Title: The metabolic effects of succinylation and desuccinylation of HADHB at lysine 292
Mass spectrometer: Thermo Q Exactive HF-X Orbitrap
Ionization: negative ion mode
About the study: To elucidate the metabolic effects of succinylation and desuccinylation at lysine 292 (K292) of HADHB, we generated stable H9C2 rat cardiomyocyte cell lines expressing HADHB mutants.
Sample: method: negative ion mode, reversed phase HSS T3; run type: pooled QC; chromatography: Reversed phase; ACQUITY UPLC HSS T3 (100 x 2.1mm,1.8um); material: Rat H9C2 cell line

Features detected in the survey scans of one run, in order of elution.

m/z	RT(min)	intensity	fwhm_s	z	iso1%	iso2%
327.180	7.30	2.4e6	18	-	-	-
118.040	7.30	2.3e6	4	-	-	-
335.190	7.30	2.0e6	12	1	21	-
615.104	7.30	1.2e6	8	-	-	-
489.277	7.30	1.1e6	14	-	-	-
158.046	7.30	8.3e5	8	-	-	-
184.062	7.30	7.9e5	9	-	-	-
527.048	7.30	7.4e5	13	-	-	-
198.078	7.30	7.3e5	9	-	-	-
790.548	7.30	6.9e5	22	-	-	-
417.143	7.30	6.3e5	5	-	-	-
601.053	7.30	5.8e5	5	-	-	-
148.051	7.30	5.7e5	9	-	-	-
188.093	7.30	5.7e5	6	-	-	-
818.595	7.30	5.1e5	5	-	-	-
161.082	7.30	4.4e5	8	-	-	-
389.001	7.30	4.4e5	5	-	-	-
313.237	7.31	2.6e6	4	-	-	-
700.531	7.31	7.9e5	5	-	-	-
422.961	7.31	6.5e5	12	-	-	-
337.151	7.31	5.5e5	9	-	-	-
81.295	7.31	5.5e5	20	-	-	-
401.019	7.31	5.3e5	8	-	-	-
225.007	7.33	6.3e6	8	-	-	-
369.141	7.33	3.0e6	4	1	32	-
507.083	7.33	1.6e6	4	1	35	-
277.182	7.33	1.2e6	6	-	-	-
371.238	7.33	1.0e6	5	-	-	-
485.036	7.33	8.1e5	8	-	-	-
434.980	7.33	7.1e5	8	-	-	-
353.176	7.33	6.9e5	5	-	-	-
410.936	7.33	6.2e5	7	-	-	-
187.097	7.33	5.6e5	8	-	-	-
387.276	7.33	4.9e5	3	-	-	-
376.035	7.33	4.8e5	18	-	-	-
314.215	7.34	5.1e6	10	1	18	-
251.201	7.34	2.4e6	5	-	-	-
147.084	7.34	2.0e6	4	-	-	-
339.289	7.34	1.9e6	3	-	-	-
312.253	7.34	1.6e6	4	-	-	-
